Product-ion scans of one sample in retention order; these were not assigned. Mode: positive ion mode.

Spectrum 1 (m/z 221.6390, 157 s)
peaks = [(100.075, 13), (106.998, 12), (107.049, 999), (108.053, 89), (109.058, 11), (112.093, 14), (112.111, 19), (121.027, 12), (121.065, 69), (135.042, 18), (139.100, 53), (148.074, 14), (148.108, 11), (149.057, 25), (150.112, 13), (188.920, 10), (206.116, 362), (207.120, 44)]

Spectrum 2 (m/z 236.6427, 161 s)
peaks = [(86.061, 78), (107.049, 862), (108.058, 69), (121.065, 146), (122.032, 89), (123.038, 66), (137.058, 999), (138.063, 194), (147.045, 81), (154.108, 101), (174.988, 75), (177.020, 83), (193.153, 83), (206.122, 72), (207.118, 131), (229.028, 78), (230.944, 83), (233.068, 72)]

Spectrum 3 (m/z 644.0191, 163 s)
peaks = [(139.076, 108), (140.069, 165), (170.081, 82), (266.064, 68), (302.887, 66), (305.220, 61), (310.021, 82), (350.879, 71), (383.071, 75), (419.051, 63), (435.961, 61), (520.921, 63), (538.890, 75), (602.029, 179), (641.002, 320), (641.503, 92), (641.825, 66), (644.009, 999)]

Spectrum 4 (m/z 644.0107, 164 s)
peaks = [(140.066, 188), (145.083, 80), (171.148, 83), (203.026, 88), (221.115, 97), (229.879, 145), (235.108, 71), (254.031, 74), (334.945, 88), (361.063, 77), (462.311, 85), (494.181, 97), (539.010, 80), (602.013, 142), (640.995, 117), (641.232, 91), (641.503, 117), (644.006, 999)]

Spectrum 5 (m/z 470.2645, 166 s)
peaks = [(137.058, 209), (140.066, 96), (145.026, 302), (147.045, 212), (177.055, 641), (182.003, 109), (205.137, 125), (206.085, 106), (206.115, 436), (223.144, 115), (236.126, 100), (277.197, 121), (294.217, 280), (296.235, 96), (305.966, 100), (311.938, 109), (323.081, 106), (470.270, 999)]

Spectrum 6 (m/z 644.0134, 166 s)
peaks = [(140.070, 64), (167.079, 62), (222.885, 56), (248.988, 71), (261.049, 67), (311.957, 62), (329.153, 54), (342.997, 75), (425.098, 64), (425.272, 56), (425.859, 62), (455.427, 56), (563.022, 114), (600.875, 54), (602.028, 112), (641.004, 147), (642.015, 96), (644.014, 999)]

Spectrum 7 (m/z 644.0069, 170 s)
peaks = [(163.037, 48), (304.238, 38), (325.091, 32), (325.111, 24), (329.173, 26), (337.106, 25), (338.941, 25), (394.737, 32), (455.986, 39), (473.987, 26), (504.161, 32), (528.306, 35), (560.771, 26), (562.030, 37), (622.031, 45), (641.000, 211), (641.508, 47), (644.014, 999)]

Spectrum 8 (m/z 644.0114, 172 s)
peaks = [(78.887, 61), (235.983, 48), (265.948, 51), (279.113, 43), (298.018, 40), (311.013, 89), (316.988, 48), (321.127, 45), (321.168, 43), (330.966, 40), (333.960, 41), (365.982, 40), (409.107, 45), (475.993, 54), (526.060, 49), (602.031, 51), (641.019, 76), (644.010, 999)]

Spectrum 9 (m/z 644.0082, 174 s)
peaks = [(127.039, 23), (162.996, 21), (267.027, 24), (270.114, 26), (363.002, 21), (406.921, 23), (442.883, 21), (477.983, 22), (487.119, 23), (501.150, 27), (512.842, 23), (538.041, 22), (562.156, 26), (609.306, 31), (622.017, 42), (641.002, 135), (641.504, 75), (644.009, 999)]

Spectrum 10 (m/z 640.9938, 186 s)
peaks = [(163.114, 248), (177.064, 210), (209.052, 218), (223.155, 233), (251.930, 248), (309.940, 218), (323.064, 218), (359.917, 225), (360.103, 285), (379.759, 308), (425.121, 263), (453.900, 218), (478.011, 218), (484.982, 240), (510.042, 218), (554.118, 233), (602.016, 608), (641.002, 999)]

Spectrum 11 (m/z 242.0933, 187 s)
peaks = [(104.059, 60), (122.037, 142), (137.060, 373), (150.071, 44), (156.075, 46), (167.059, 59), (171.052, 44), (178.980, 52), (192.077, 69), (208.069, 135), (210.020, 46), (211.016, 52), (215.024, 108), (222.082, 53), (225.113, 48), (237.025, 46), (237.928, 57), (242.094, 999)]

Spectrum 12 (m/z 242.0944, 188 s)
peaks = [(124.011, 34), (130.999, 32), (137.061, 295), (138.070, 43), (156.051, 36), (160.992, 38), (162.068, 34), (177.072, 33), (179.001, 119), (183.075, 34), (191.104, 42), (192.078, 71), (197.014, 150), (198.082, 45), (198.154, 48), (223.037, 31), (229.088, 76), (242.095, 999)]

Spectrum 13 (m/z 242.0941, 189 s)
peaks = [(123.040, 76), (124.111, 96), (137.060, 435), (145.100, 96), (160.993, 212), (174.044, 113), (178.998, 222), (179.070, 93), (179.106, 76), (182.063, 93), (192.010, 139), (197.014, 149), (209.077, 96), (211.011, 76), (215.022, 176), (219.071, 93), (230.082, 80), (242.096, 999)]

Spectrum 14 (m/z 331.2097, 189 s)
peaks = [(105.034, 81), (130.089, 24), (133.100, 32), (144.082, 30), (149.057, 200), (150.064, 37), (185.115, 24), (215.051, 23), (250.937, 48), (269.250, 23), (272.071, 36), (276.210, 29), (279.058, 28), (292.974, 23), (301.097, 26), (325.060, 28), (329.194, 94), (331.209, 999)]

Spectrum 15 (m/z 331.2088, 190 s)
peaks = [(86.099, 16), (87.979, 24), (123.026, 20), (127.094, 14), (149.059, 222), (150.022, 18), (150.064, 19), (163.052, 20), (163.088, 17), (171.034, 15), (172.146, 15), (187.103, 14), (239.194, 20), (251.962, 28), (268.079, 17), (298.055, 18), (329.195, 49), (331.207, 999)]

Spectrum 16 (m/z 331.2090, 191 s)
peaks = [(99.058, 15), (105.034, 18), (124.081, 16), (149.060, 264), (150.067, 28), (151.074, 17), (201.032, 13), (210.130, 15), (217.918, 15), (242.956, 14), (253.201, 18), (256.079, 19), (285.967, 18), (287.016, 15), (311.016, 15), (329.161, 17), (329.195, 47), (331.210, 999)]

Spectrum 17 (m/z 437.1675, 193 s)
peaks = [(188.104, 97), (202.995, 84), (262.068, 94), (264.034, 87), (290.074, 87), (308.092, 81), (316.100, 81), (349.069, 197), (366.070, 97), (378.096, 512), (378.198, 87), (379.113, 162), (380.097, 106), (420.145, 924), (421.133, 144), (421.359, 84), (428.199, 100), (437.165, 999)]

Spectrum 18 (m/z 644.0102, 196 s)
peaks = [(178.058, 36), (218.990, 40), (224.947, 42), (243.055, 38), (288.066, 39), (297.998, 40), (304.886, 38), (453.093, 36), (459.061, 40), (499.955, 43), (540.867, 36), (553.321, 38), (562.006, 47), (582.044, 44), (640.998, 125), (641.342, 48), (641.502, 38), (644.012, 999)]

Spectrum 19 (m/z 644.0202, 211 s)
peaks = [(174.137, 57), (177.045, 61), (243.147, 59), (251.149, 63), (265.158, 55), (337.175, 55), (339.138, 74), (379.086, 67), (455.983, 57), (457.184, 86), (487.420, 61), (521.352, 59), (524.675, 59), (549.923, 59), (581.961, 82), (619.680, 67), (641.002, 174), (644.011, 999)]

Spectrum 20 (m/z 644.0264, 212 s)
peaks = [(214.072, 568), (221.134, 607), (277.203, 646), (325.186, 783), (336.946, 548), (337.102, 725), (349.109, 666), (361.136, 627), (416.010, 568), (453.034, 548), (501.660, 646), (530.004, 705), (534.268, 568), (562.009, 999), (571.994, 548), (628.254, 568), (640.980, 744), (641.357, 862)]

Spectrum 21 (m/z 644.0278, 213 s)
peaks = [(84.041, 386), (148.003, 352), (148.098, 295), (237.012, 409), (249.045, 307), (266.065, 341), (266.914, 329), (297.003, 307), (344.209, 318), (354.026, 443), (388.984, 307), (462.267, 352), (496.029, 431), (540.026, 431), (595.064, 454), (602.025, 999), (622.022, 511), (641.043, 386)]

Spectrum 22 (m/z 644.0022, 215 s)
peaks = [(197.003, 413), (204.044, 379), (205.013, 517), (259.978, 465), (272.269, 689), (276.114, 517), (316.140, 551), (319.199, 396), (354.109, 396), (364.076, 379), (511.018, 431), (512.727, 413), (546.480, 637), (601.142, 396), (602.031, 930), (640.990, 827), (641.336, 637), (642.327, 999)]

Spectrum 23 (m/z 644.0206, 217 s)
peaks = [(93.068, 32), (95.090, 37), (125.994, 38), (245.933, 56), (301.944, 34), (325.796, 31), (386.984, 40), (410.943, 30), (442.188, 33), (479.227, 43), (528.984, 31), (538.031, 39), (565.263, 38), (602.017, 48), (641.012, 72), (641.348, 44), (642.316, 154), (644.013, 999)]

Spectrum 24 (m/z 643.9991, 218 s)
peaks = [(120.004, 749), (145.030, 538), (189.084, 653), (223.157, 730), (229.917, 634), (231.006, 614), (285.998, 653), (309.261, 730), (314.101, 595), (334.677, 769), (339.777, 595), (355.102, 614), (455.988, 788), (482.248, 672), (640.986, 826), (641.364, 634), (641.510, 730), (642.310, 999)]

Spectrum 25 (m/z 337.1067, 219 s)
peaks = [(111.073, 17), (124.074, 15), (125.082, 36), (127.125, 18), (130.096, 17), (151.070, 15), (159.101, 20), (175.038, 21), (207.067, 16), (225.126, 20), (252.118, 28), (279.070, 20), (315.051, 20), (315.130, 30), (324.140, 121), (329.151, 16), (329.197, 17), (337.106, 999)]

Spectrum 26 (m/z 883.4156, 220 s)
peaks = [(137.059, 105), (201.052, 92), (250.143, 190), (257.067, 58), (291.063, 164), (308.070, 67), (323.092, 999), (324.093, 113), (373.097, 50), (422.146, 85), (437.144, 58), (439.191, 291), (440.192, 179), (493.199, 58), (589.262, 58), (617.252, 439), (618.255, 158), (883.413, 742)]

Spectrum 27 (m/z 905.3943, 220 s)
peaks = [(157.064, 60), (259.102, 80), (361.141, 76), (374.100, 64), (390.123, 62), (486.590, 56), (489.193, 56), (508.447, 58), (519.090, 60), (532.086, 62), (597.217, 58), (622.012, 58), (688.297, 66), (738.441, 76), (767.124, 68), (883.418, 70), (901.892, 66), (905.396, 999)]

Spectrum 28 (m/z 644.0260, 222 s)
peaks = [(149.059, 431), (176.033, 534), (202.018, 500), (219.206, 431), (227.124, 414), (235.103, 500), (284.108, 431), (295.920, 827), (341.145, 551), (387.248, 431), (431.121, 586), (500.072, 465), (544.971, 500), (559.954, 431), (589.301, 500), (590.283, 448), (602.026, 913), (641.007, 999)]

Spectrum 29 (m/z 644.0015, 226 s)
peaks = [(187.144, 58), (208.967, 86), (299.195, 88), (317.161, 60), (321.077, 71), (331.110, 60), (334.961, 62), (410.211, 67), (424.106, 60), (448.889, 67), (461.105, 77), (484.137, 64), (522.129, 64), (560.246, 75), (623.047, 105), (640.972, 60), (641.490, 67), (644.010, 999)]

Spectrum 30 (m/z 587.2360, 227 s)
peaks = [(164.069, 59), (180.103, 18), (211.121, 20), (225.140, 18), (239.155, 14), (263.153, 14), (265.136, 16), (269.128, 31), (283.145, 22), (284.154, 20), (307.140, 17), (343.165, 999), (344.169, 118), (465.224, 12), (466.230, 30), (466.254, 28), (467.247, 23), (587.244, 12)]

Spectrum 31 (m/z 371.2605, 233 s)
peaks = [(76.971, 409), (116.092, 386), (131.086, 443), (187.001, 386), (229.083, 420), (241.118, 443), (245.932, 431), (247.929, 624), (269.938, 397), (271.931, 454), (298.711, 488), (321.018, 397), (335.233, 659), (348.118, 534), (349.001, 976), (353.247, 999), (369.181, 397), (371.259, 863)]

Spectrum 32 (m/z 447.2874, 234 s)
peaks = [(114.088, 67), (149.019, 70), (159.117, 60), (183.126, 80), (189.055, 80), (194.130, 77), (213.069, 67), (228.848, 72), (245.939, 80), (267.087, 67), (314.157, 72), (336.036, 70), (359.852, 60), (389.049, 62), (407.039, 82), (407.869, 70), (431.476, 145), (447.288, 999)]

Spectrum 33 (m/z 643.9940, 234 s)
peaks = [(140.067, 408), (161.006, 394), (204.092, 380), (263.097, 380), (309.138, 535), (361.280, 394), (369.202, 394), (375.989, 366), (405.072, 352), (447.268, 450), (490.004, 394), (503.714, 493), (517.019, 450), (563.303, 380), (578.971, 408), (602.012, 662), (641.004, 999), (641.508, 703)]

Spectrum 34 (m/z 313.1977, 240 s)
peaks = [(98.987, 100), (105.031, 220), (130.099, 79), (149.035, 89), (149.060, 999), (150.063, 79), (153.091, 93), (158.081, 82), (202.123, 134), (231.052, 100), (275.007, 137), (276.167, 120), (282.240, 106), (285.062, 79), (288.930, 127), (295.274, 137), (309.171, 76), (313.199, 838)]

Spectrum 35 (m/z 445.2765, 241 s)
peaks = [(107.039, 68), (122.034, 78), (136.064, 73), (137.059, 211), (205.053, 75), (209.043, 81), (221.058, 65), (249.160, 94), (256.133, 73), (282.325, 70), (308.070, 169), (311.039, 68), (353.685, 101), (354.184, 68), (442.216, 127), (442.725, 127), (443.190, 73), (445.276, 999)]

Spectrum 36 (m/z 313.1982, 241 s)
peaks = [(97.062, 80), (105.030, 140), (144.085, 90), (149.059, 972), (173.134, 80), (185.044, 124), (202.983, 94), (235.131, 97), (246.068, 110), (255.977, 107), (266.916, 80), (271.097, 97), (271.156, 107), (277.016, 84), (282.084, 134), (283.137, 114), (309.310, 87), (313.199, 999)]

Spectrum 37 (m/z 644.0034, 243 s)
peaks = [(100.949, 106), (148.005, 100), (168.064, 103), (202.890, 112), (223.163, 84), (279.069, 94), (301.162, 87), (358.175, 84), (372.972, 103), (392.034, 106), (422.038, 103), (450.206, 87), (502.996, 84), (554.076, 84), (603.685, 128), (613.256, 97), (642.395, 100), (644.002, 999)]

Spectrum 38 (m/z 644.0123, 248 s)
peaks = [(177.054, 180), (195.110, 82), (216.929, 82), (223.085, 91), (343.129, 88), (347.915, 95), (379.108, 76), (398.701, 76), (399.327, 88), (417.262, 104), (448.309, 79), (498.009, 117), (557.117, 101), (627.203, 76), (634.898, 110), (640.990, 126), (642.001, 110), (644.009, 999)]

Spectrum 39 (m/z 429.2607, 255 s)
peaks = [(109.103, 35), (118.037, 38), (120.081, 42), (149.053, 39), (157.098, 43), (177.019, 37), (189.009, 40), (197.132, 38), (250.913, 35), (256.915, 39), (283.146, 39), (291.214, 39), (298.180, 35), (347.129, 44), (354.250, 35), (376.414, 43), (427.235, 92), (429.261, 999)]

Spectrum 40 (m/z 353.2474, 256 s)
peaks = [(139.070, 75), (142.075, 82), (143.083, 102), (145.100, 80), (157.103, 122), (159.099, 77), (170.965, 92), (185.131, 145), (191.011, 80), (199.149, 162), (243.135, 247), (245.143, 187), (291.138, 162), (295.171, 75), (325.122, 82), (335.233, 87), (336.237, 100), (353.252, 999)]

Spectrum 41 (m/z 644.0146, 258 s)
peaks = [(89.058, 75), (135.098, 88), (186.229, 78), (263.008, 72), (279.845, 106), (306.182, 70), (312.881, 70), (336.923, 75), (341.212, 75), (352.098, 83), (357.175, 80), (391.932, 98), (497.074, 70), (525.007, 116), (554.158, 72), (556.046, 75), (641.000, 163), (644.010, 999)]

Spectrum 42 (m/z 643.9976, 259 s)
peaks = [(127.067, 867), (177.053, 867), (211.038, 509), (257.911, 471), (278.102, 528), (297.124, 584), (307.157, 546), (324.076, 471), (464.037, 471), (517.187, 528), (523.757, 622), (540.992, 584), (548.153, 641), (566.452, 509), (591.551, 528), (602.025, 999), (641.699, 566), (641.735, 528)]

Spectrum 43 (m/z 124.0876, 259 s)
peaks = [(97.005, 53), (97.033, 53), (109.063, 56), (122.024, 61), (124.086, 999)]

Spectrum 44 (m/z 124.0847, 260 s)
peaks = [(95.046, 38), (124.087, 999)]

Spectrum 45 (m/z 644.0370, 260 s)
peaks = [(89.058, 640), (117.077, 579), (149.042, 660), (149.061, 579), (279.032, 599), (337.106, 999), (380.175, 660), (386.193, 679), (427.298, 579), (462.026, 640), (478.005, 579), (551.381, 660), (592.630, 779), (599.967, 619), (602.027, 640), (634.351, 799), (640.999, 760), (641.536, 640)]

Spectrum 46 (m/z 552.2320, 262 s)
peaks = [(89.057, 228), (124.077, 106), (133.087, 162), (136.923, 132), (166.091, 112), (177.113, 278), (246.961, 116), (266.115, 106), (267.087, 132), (346.189, 159), (395.229, 112), (413.236, 999), (414.240, 119), (449.261, 112), (493.179, 179), (529.216, 724), (529.628, 112), (530.203, 205)]

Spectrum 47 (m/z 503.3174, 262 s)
peaks = [(87.056, 83), (150.100, 75), (167.068, 72), (204.007, 80), (237.012, 66), (252.188, 80), (255.096, 83), (259.127, 95), (265.112, 66), (291.918, 80), (315.026, 83), (362.868, 89), (399.064, 77), (407.136, 126), (419.983, 77), (477.166, 112), (500.366, 69), (503.319, 999)]

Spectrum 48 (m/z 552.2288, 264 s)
peaks = [(133.083, 159), (153.840, 96), (228.147, 143), (391.131, 121), (395.230, 162), (407.967, 112), (413.246, 370), (414.244, 177), (431.246, 218), (448.925, 115), (481.713, 125), (493.185, 258), (511.210, 261), (512.219, 146), (514.533, 100), (515.143, 121), (529.212, 999), (530.221, 324)]

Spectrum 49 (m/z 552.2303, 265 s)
peaks = [(108.091, 67), (124.084, 78), (225.084, 76), (325.147, 67), (395.223, 91), (413.240, 501), (431.237, 102), (475.031, 76), (488.433, 69), (490.755, 80), (493.195, 157), (494.204, 88), (497.337, 67), (511.201, 363), (529.215, 999), (530.220, 211), (531.208, 112), (550.404, 106)]

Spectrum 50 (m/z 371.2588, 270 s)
peaks = [(145.099, 90), (159.122, 61), (173.137, 103), (191.109, 67), (229.163, 76), (241.190, 65), (255.175, 62), (307.961, 55), (325.230, 64), (335.236, 156), (349.023, 58), (353.244, 203), (354.239, 69), (355.263, 252), (356.245, 61), (360.003, 104), (369.015, 55), (371.254, 999)]

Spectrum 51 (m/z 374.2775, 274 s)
peaks = [(119.086, 32), (145.101, 63), (159.117, 33), (171.117, 35), (185.133, 32), (199.147, 53), (213.164, 82), (227.144, 39), (239.180, 75), (240.183, 32), (245.152, 60), (247.168, 32), (254.202, 52), (273.186, 41), (337.251, 64), (355.263, 999), (356.266, 338), (374.277, 135)]

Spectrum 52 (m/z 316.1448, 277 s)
peaks = [(105.034, 178), (106.064, 70), (136.072, 67), (149.059, 999), (150.064, 108), (150.988, 75), (160.042, 81), (178.059, 118), (179.785, 67), (180.102, 396), (183.081, 75), (189.161, 70), (193.955, 75), (210.043, 73), (218.073, 97), (303.167, 110), (304.169, 108), (308.143, 86)]

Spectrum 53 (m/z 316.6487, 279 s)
peaks = [(105.036, 77), (149.058, 999), (150.062, 150), (157.031, 67), (160.045, 89), (163.096, 89), (169.991, 58), (180.103, 104), (181.109, 86), (196.064, 58), (220.025, 52), (225.941, 61), (243.172, 74), (258.068, 70), (276.905, 101), (276.955, 64), (285.106, 83), (303.176, 101)]

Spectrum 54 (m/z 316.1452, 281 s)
peaks = [(123.078, 87), (124.077, 248), (125.077, 169), (148.031, 96), (149.059, 999), (150.057, 106), (159.013, 82), (180.100, 554), (181.104, 104), (195.101, 79), (197.120, 76), (240.052, 344), (258.065, 85), (259.070, 117), (265.172, 82), (300.107, 76), (303.164, 248), (314.154, 136)]

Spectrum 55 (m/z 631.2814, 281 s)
peaks = [(123.081, 143), (166.091, 157), (180.105, 101), (240.054, 221), (337.120, 101), (347.125, 437), (365.140, 445), (366.141, 174), (377.140, 104), (394.863, 104), (401.135, 92), (402.142, 101), (429.191, 95), (452.189, 123), (506.185, 129), (553.095, 90), (567.256, 106), (631.278, 999)]

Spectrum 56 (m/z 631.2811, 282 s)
peaks = [(135.092, 139), (190.117, 122), (210.081, 122), (222.049, 204), (301.163, 112), (347.131, 125), (357.881, 109), (359.122, 158), (365.145, 544), (369.220, 122), (399.115, 125), (400.128, 162), (401.141, 185), (452.182, 129), (508.200, 155), (570.219, 125), (629.303, 152), (631.280, 999)]

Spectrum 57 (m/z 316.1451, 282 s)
peaks = [(105.031, 76), (124.077, 87), (131.030, 56), (149.058, 999), (150.063, 139), (180.102, 434), (204.032, 76), (206.011, 56), (214.023, 52), (222.047, 106), (225.054, 56), (240.054, 219), (255.161, 67), (256.263, 54), (258.065, 102), (279.153, 54), (303.171, 221), (304.156, 61)]

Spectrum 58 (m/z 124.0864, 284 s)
peaks = [(95.090, 41), (124.086, 999)]

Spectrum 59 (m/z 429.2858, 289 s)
peaks = [(133.070, 88), (215.143, 75), (264.972, 102), (271.928, 110), (298.942, 80), (334.013, 77), (336.411, 86), (337.241, 69), (347.016, 132), (347.678, 75), (351.017, 77), (354.032, 80), (382.022, 102), (390.122, 66), (409.684, 69), (415.189, 91), (427.719, 91), (429.285, 999)]

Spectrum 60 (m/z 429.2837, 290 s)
peaks = [(85.030, 72), (109.092, 77), (119.090, 64), (151.090, 83), (166.082, 83), (211.123, 69), (212.997, 67), (261.038, 69), (280.887, 75), (304.698, 102), (315.176, 64), (332.941, 80), (333.901, 72), (383.275, 77), (392.102, 96), (413.309, 112), (427.232, 83), (429.282, 999)]

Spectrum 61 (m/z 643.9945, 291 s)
peaks = [(110.073, 360), (133.100, 524), (142.941, 491), (151.046, 524), (160.023, 360), (175.131, 442), (203.947, 409), (246.067, 426), (304.210, 442), (305.190, 475), (317.057, 475), (317.082, 999), (370.366, 491), (391.235, 426), (503.283, 475), (504.036, 524), (568.021, 458), (600.050, 393)]

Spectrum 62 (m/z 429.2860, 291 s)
peaks = [(111.119, 115), (145.912, 78), (173.003, 87), (195.126, 94), (263.976, 69), (265.907, 66), (267.943, 94), (279.050, 75), (287.058, 69), (386.142, 97), (387.122, 72), (391.025, 72), (396.696, 106), (399.200, 97), (403.035, 87), (411.200, 85), (413.307, 232), (429.281, 999)]

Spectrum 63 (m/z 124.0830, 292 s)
peaks = [(81.069, 60), (83.061, 96), (84.959, 69), (112.991, 43), (121.029, 57), (124.086, 999)]

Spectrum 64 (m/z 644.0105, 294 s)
peaks = [(110.071, 70), (116.002, 98), (152.948, 73), (152.988, 76), (227.919, 89), (255.014, 101), (372.168, 73), (387.261, 178), (415.230, 101), (415.271, 101), (448.234, 79), (476.229, 86), (515.520, 76), (547.179, 86), (597.987, 89), (601.983, 98), (641.499, 86), (644.007, 999)]

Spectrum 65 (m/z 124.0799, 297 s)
peaks = [(84.039, 812), (84.951, 812), (98.023, 749), (112.046, 999), (122.024, 999)]

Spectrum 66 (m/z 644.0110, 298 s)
peaks = [(187.001, 66), (207.027, 66), (211.929, 95), (223.054, 69), (258.961, 77), (285.063, 69), (286.070, 109), (347.177, 66), (370.358, 92), (498.285, 83), (560.986, 77), (575.655, 98), (583.133, 95), (599.466, 69), (602.982, 69), (619.000, 72), (637.112, 69), (644.006, 999)]

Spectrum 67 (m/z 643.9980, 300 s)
peaks = [(86.101, 874), (131.086, 599), (166.911, 749), (178.000, 624), (231.000, 749), (264.979, 999), (299.201, 699), (300.832, 724), (312.949, 899), (398.970, 774), (411.217, 774), (422.897, 824), (441.104, 649), (441.870, 624), (501.598, 924), (606.847, 724), (622.020, 799), (641.068, 724)]

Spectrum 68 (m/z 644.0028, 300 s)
peaks = [(159.070, 82), (200.067, 66), (217.086, 69), (224.045, 69), (224.117, 74), (393.966, 66), (412.276, 80), (413.167, 91), (446.001, 69), (512.167, 66), (522.863, 85), (531.973, 91), (560.973, 96), (570.795, 71), (595.997, 82), (619.376, 66), (642.428, 66), (644.007, 999)]

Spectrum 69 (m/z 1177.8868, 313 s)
peaks = [(175.148, 23), (195.139, 18), (201.163, 16), (215.181, 26), (247.174, 16), (275.199, 23), (339.274, 43), (357.279, 999), (358.282, 260), (359.287, 39), (375.234, 16), (375.291, 67), (376.295, 23), (393.293, 23), (767.578, 16), (785.593, 313), (786.595, 131), (787.601, 41)]

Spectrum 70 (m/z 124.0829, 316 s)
peaks = [(107.059, 38), (124.087, 999)]

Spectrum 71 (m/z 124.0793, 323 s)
peaks = [(83.063, 999), (84.042, 389), (107.061, 441)]

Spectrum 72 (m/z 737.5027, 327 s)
peaks = [(103.049, 11), (145.103, 11), (165.057, 10), (175.124, 17), (175.857, 11), (184.072, 19), (293.122, 11), (365.433, 12), (446.777, 10), (498.202, 11), (563.500, 10), (584.855, 11), (611.525, 10), (630.867, 17), (635.562, 11), (728.138, 12), (735.550, 25), (737.504, 999)]

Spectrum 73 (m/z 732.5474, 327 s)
peaks = [(117.092, 434), (175.129, 242), (184.074, 596), (185.079, 335), (197.026, 180), (233.163, 174), (303.946, 180), (347.156, 205), (374.974, 180), (508.045, 199), (540.657, 242), (542.662, 174), (565.872, 168), (706.360, 211), (715.410, 180), (715.509, 341), (716.533, 174), (732.549, 999)]

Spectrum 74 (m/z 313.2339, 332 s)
peaks = [(82.028, 77), (126.880, 108), (141.998, 94), (149.062, 410), (149.130, 71), (150.058, 74), (168.035, 77), (177.014, 84), (214.920, 77), (228.041, 74), (246.965, 74), (251.136, 81), (255.245, 98), (256.205, 74), (265.247, 67), (269.192, 67), (273.155, 104), (313.232, 999)]

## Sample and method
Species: Homo sapiens
Acquired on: impact
Sample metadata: material: feces; method: C18 reverse phase, ESI positive, Maxis Impact HD; extract: ethanol-water (9:1); clinical group: healthy; time: day 18
Study: Malawi Legume Study
Accession: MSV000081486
